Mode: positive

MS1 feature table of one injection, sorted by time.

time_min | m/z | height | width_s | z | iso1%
11.39 | 100.510 | 3.2e1 | 45 | - | -
11.39 | 696.428 | 1.7e1 | 3 | - | -
11.39 | 145.942 | 1.2e1 | 3 | - | -
11.39 | 125.969 | 1.0e1 | 2 | - | -
11.40 | 130.014 | 1.1e1 | 5 | - | -
11.40 | 101.011 | 8.1e0 | 5 | - | -
11.41 | 143.968 | 2.5e1 | 9 | - | -
11.41 | 335.262 | 1.6e1 | 5 | - | -
11.42 | 144.984 | 9.8e0 | 3 | - | -
11.43 | 184.990 | 3.2e1 | 13 | - | -
11.44 | 100.017 | 1.3e1 | 5 | - | -
11.45 | 467.126 | 1.5e1 | 7 | - | -
11.46 | 113.018 | 1.6e1 | 10 | - | -
11.46 | 536.200 | 1.0e1 | 5 | - | -
11.46 | 271.089 | 7.1e0 | 2 | - | -
11.47 | 559.180 | 2.8e1 | 3 | - | -
11.47 | 563.183 | 1.3e1 | 6 | - | -
11.47 | 281.089 | 1.3e1 | 5 | - | -
11.47 | 111.522 | 2.9e1 | 20 | - | -
11.47 | 336.271 | 2.8e1 | 3 | - | -
11.48 | 505.264 | 4.4e1 | 6 | - | -
11.48 | 558.180 | 2.9e1 | 5 | - | -
11.49 | 507.284 | 2.6e1 | 3 | - | -
11.49 | 506.260 | 1.4e1 | 7 | - | -
11.49 | 169.983 | 1.1e1 | 4 | - | -
11.49 | 165.985 | 9.1e0 | 5 | - | -
11.49 | 247.058 | 7.8e0 | 5 | - | -
11.50 | 1009.525 | 1.4e1 | 5 | - | -
11.50 | 392.190 | 1.1e1 | 5 | - | -
11.51 | 229.050 | 1.4e1 | 4 | - | -
11.51 | 453.265 | 1.2e1 | 5 | - | -
11.51 | 140.959 | 9.7e0 | 5 | - | -
11.52 | 489.257 | 3.2e1 | 6 | - | -
11.52 | 471.156 | 1.7e1 | 6 | - | -
11.52 | 302.984 | 8.1e0 | 5 | - | -
11.53 | 507.277 | 2.9e1 | 3 | - | -
11.53 | 128.952 | 2.6e1 | 7 | - | -
11.53 | 412.219 | 2.5e1 | 6 | - | -
11.53 | 223.995 | 1.2e1 | 3 | - | -
11.53 | 452.244 | 4.2e1 | 6 | - | -
11.53 | 287.636 | 2.2e1 | 3 | - | -
11.53 | 140.996 | 1.7e1 | 4 | - | -
11.54 | 619.258 | 2.1e1 | 7 | - | -
11.56 | 111.984 | 1.6e1 | 11 | - | -
11.56 | 288.136 | 8.1e0 | 4 | - | -
11.57 | 139.991 | 3.3e1 | 5 | - | -
11.57 | 633.209 | 2.9e1 | 5 | 1 | 48
11.57 | 112.518 | 2.0e1 | 5 | - | -
11.57 | 114.018 | 8.1e0 | 6 | - | -
11.58 | 635.210 | 3.3e1 | 8 | - | -
11.58 | 580.290 | 4.1e1 | 8 | - | -
11.58 | 141.964 | 3.2e1 | 8 | - | -
11.58 | 117.964 | 1.4e1 | 8 | - | -
11.58 | 100.011 | 8.1e0 | 6 | - | -
11.58 | 366.379 | 8.1e0 | 3 | - | -
11.59 | 497.315 | 3.0e1 | 4 | - | -
11.59 | 560.382 | 2.7e1 | 4 | - | -
11.59 | 184.992 | 2.2e1 | 9 | - | -
11.59 | 637.199 | 1.8e1 | 4 | - | -
11.60 | 596.318 | 2.1e1 | 7 | - | -
11.61 | 128.956 | 2.8e1 | 10 | - | -
11.61 | 515.331 | 1.7e1 | 6 | - | -
11.61 | 573.241 | 9.1e0 | 3 | - | -
11.62 | 571.248 | 2.4e1 | 4 | - | -
11.62 | 601.278 | 1.3e1 | 4 | - | -
11.62 | 241.883 | 1.2e1 | 6 | - | -
11.63 | 543.285 | 1.9e1 | 4 | - | -
11.63 | 553.273 | 1.1e1 | 5 | - | -
11.63 | 406.188 | 9.1e0 | 5 | - | -
11.64 | 158.005 | 2.0e1 | 9 | - | -
11.64 | 143.966 | 2.9e1 | 13 | - | -
11.64 | 112.520 | 1.9e1 | 3 | - | -
11.64 | 101.076 | 1.1e1 | 5 | - | -
11.64 | 243.895 | 1.1e1 | 4 | - | -
11.66 | 115.972 | 1.6e1 | 5 | - | -
11.69 | 130.974 | 2.2e1 | 6 | - | -
11.70 | 186.962 | 3.3e1 | 7 | - | -
11.70 | 159.971 | 1.1e1 | 6 | - | -
11.70 | 169.979 | 8.1e0 | 8 | - | -
11.71 | 338.287 | 9.1e0 | 4 | - | -
11.72 | 101.011 | 9.1e0 | 6 | - | -
11.73 | 140.967 | 1.7e1 | 4 | - | -
11.73 | 223.998 | 1.1e1 | 9 | - | -
11.74 | 139.990 | 3.8e1 | 4 | - | -
11.75 | 141.964 | 4.0e1 | 9 | - | -
11.75 | 350.171 | 1.1e1 | 3 | - | -
11.75 | 184.992 | 3.1e1 | 11 | - | -
11.75 | 158.009 | 1.3e1 | 5 | - | -
11.76 | 145.962 | 1.2e1 | 10 | - | -
11.77 | 141.988 | 1.6e1 | 5 | - | -
11.77 | 478.295 | 1.2e1 | 7 | - | -
11.78 | 186.967 | 3.5e1 | 4 | - | -
11.78 | 142.992 | 1.0e1 | 5 | - | -
11.80 | 241.891 | 2.1e1 | 9 | - | -
11.80 | 113.017 | 1.7e1 | 9 | - | -
11.80 | 280.249 | 1.7e1 | 3 | - | -
11.80 | 125.964 | 7.8e0 | 6 | - | -
11.82 | 102.017 | 1.1e1 | 5 | - | -
11.86 | 137.967 | 9.1e0 | 3 | - | -
11.86 | 258.886 | 8.0e0 | 4 | - | -
11.86 | 186.961 | 3.4e1 | 5 | - | -
11.86 | 130.970 | 2.5e1 | 7 | - | -
11.87 | 144.983 | 1.1e1 | 4 | - | -
11.88 | 243.887 | 1.2e1 | 5 | - | -
11.88 | 101.011 | 8.1e0 | 5 | - | -
11.89 | 507.283 | 4.0e1 | 6 | - | -
11.89 | 111.989 | 1.1e1 | 3 | - | -
11.91 | 141.966 | 4.9e1 | 10 | - | -
11.91 | 101.073 | 1.4e1 | 17 | - | -
11.91 | 508.271 | 1.4e1 | 2 | - | -
11.91 | 145.952 | 1.4e1 | 4 | - | -
11.92 | 112.521 | 1.8e1 | 17 | - | -
11.92 | 490.270 | 1.6e1 | 4 | - | -
11.92 | 130.017 | 9.1e0 | 3 | - | -
11.93 | 186.965 | 3.8e1 | 11 | - | -
11.93 | 110.020 | 3.6e1 | 75 | - | -
11.93 | 158.006 | 1.9e1 | 16 | - | -
11.93 | 679.433 | 1.2e1 | 5 | - | -
11.93 | 523.272 | 9.1e0 | 3 | - | -
11.94 | 660.507 | 1.9e1 | 6 | - | -
11.95 | 138.972 | 8.1e0 | 3 | - | -
11.96 | 141.990 | 1.8e1 | 3 | - | -
11.97 | 184.988 | 2.8e1 | 4 | - | -
11.97 | 130.012 | 8.1e0 | 9 | - | -
11.98 | 572.448 | 2.6e1 | 7 | - | -
11.98 | 573.463 | 1.2e1 | 4 | - | -
11.99 | 141.003 | 1.9e1 | 6 | - | -
11.99 | 511.389 | 1.3e1 | 8 | - | -
12.00 | 141.000 | 1.9e1 | 9 | - | -
12.00 | 433.245 | 1.2e1 | 5 | - | -
12.00 | 258.893 | 7.1e0 | 5 | - | -
12.01 | 165.988 | 1.2e1 | 4 | - | -
12.02 | 138.974 | 1.0e1 | 3 | - | -
12.02 | 542.436 | 9.1e0 | 5 | - | -
12.02 | 140.957 | 8.9e0 | 3 | - | -
12.03 | 423.341 | 4.0e1 | 5 | - | -
12.03 | 313.243 | 3.3e1 | 5 | - | -
12.03 | 402.288 | 2.0e1 | 2 | - | -
12.03 | 498.404 | 1.9e1 | 7 | - | -
12.04 | 291.259 | 3.1e1 | 7 | - | -
12.04 | 489.350 | 2.4e1 | 7 | - | -
12.04 | 467.365 | 1.2e1 | 6 | - | -
12.04 | 679.428 | 1.1e1 | 2 | - | -
12.05 | 454.380 | 3.7e1 | 5 | - | -
12.05 | 100.016 | 8.3e0 | 16 | - | -
12.06 | 445.322 | 4.6e1 | 7 | - | -
12.06 | 468.389 | 2.9e1 | 4 | - | -
12.06 | 115.968 | 2.6e1 | 36 | - | -
12.06 | 441.374 | 2.3e1 | 2 | - | -
12.07 | 352.310 | 1.8e1 | 4 | - | -
12.08 | 424.365 | 4.8e1 | 9 | 1 | 23
12.08 | 366.328 | 4.6e1 | 6 | - | -
12.08 | 128.955 | 2.1e1 | 9 | - | -
12.08 | 441.363 | 1.4e1 | 4 | - | -
12.08 | 415.307 | 1.4e1 | 4 | - | -
12.09 | 100.510 | 4.2e1 | 38 | - | -
12.09 | 143.968 | 3.4e1 | 5 | - | -
12.10 | 130.968 | 2.2e1 | 7 | - | -
12.10 | 112.519 | 2.2e1 | 14 | - | -
12.11 | 137.967 | 1.4e1 | 4 | - | -
12.11 | 327.257 | 9.1e0 | 4 | - | -
12.11 | 142.998 | 7.4e0 | 5 | - | -
12.13 | 182.971 | 2.4e1 | 16 | - | -
12.13 | 277.186 | 2.7e1 | 4 | - | -
12.13 | 145.956 | 1.5e1 | 7 | - | -
12.13 | 130.015 | 9.1e0 | 4 | - | -
12.15 | 440.369 | 1.4e1 | 3 | - | -
12.16 | 139.990 | 4.4e1 | 5 | - | -
12.16 | 597.311 | 3.6e1 | 4 | - | -
12.16 | 401.298 | 1.5e1 | 7 | - | -
12.17 | 140.998 | 2.3e1 | 7 | - | -
12.17 | 169.982 | 1.3e1 | 3 | - | -
12.18 | 415.317 | 1.3e1 | 3 | - | -
12.19 | 480.316 | 1.1e1 | 4 | - | -
12.19 | 597.303 | 3.2e1 | 4 | - | -
12.19 | 130.972 | 1.7e1 | 10 | - | -
12.20 | 371.284 | 2.1e1 | 4 | - | -
12.20 | 532.392 | 7.7e0 | 3 | - | -
12.21 | 223.995 | 1.5e1 | 6 | - | -
12.22 | 101.509 | 9.1e0 | 17 | - | -
12.24 | 143.964 | 3.5e1 | 33 | - | -
12.24 | 140.961 | 1.3e1 | 5 | - | -
12.24 | 165.991 | 1.6e1 | 4 | - | -
12.25 | 186.975 | 3.5e1 | 6 | - | -
12.26 | 184.991 | 3.8e1 | 24 | - | -
12.26 | 137.971 | 1.5e1 | 4 | - | -
12.29 | 141.964 | 4.0e1 | 24 | - | -
12.29 | 101.073 | 1.5e1 | 4 | - | -
12.31 | 241.894 | 1.8e1 | 7 | - | -
12.31 | 158.005 | 1.8e1 | 6 | - | -
12.33 | 184.993 | 4.5e1 | 14 | - | -
12.33 | 159.974 | 1.1e1 | 4 | - | -
12.34 | 143.966 | 3.1e1 | 7 | - | -
12.34 | 130.968 | 1.7e1 | 9 | - | -
12.35 | 165.994 | 1.8e1 | 5 | - | -
12.35 | 158.010 | 1.3e1 | 5 | - | -
12.37 | 186.986 | 2.7e1 | 3 | - | -
12.37 | 117.963 | 1.4e1 | 3 | - | -
12.38 | 140.997 | 2.9e1 | 18 | - | -
12.38 | 137.961 | 8.1e0 | 3 | - | -
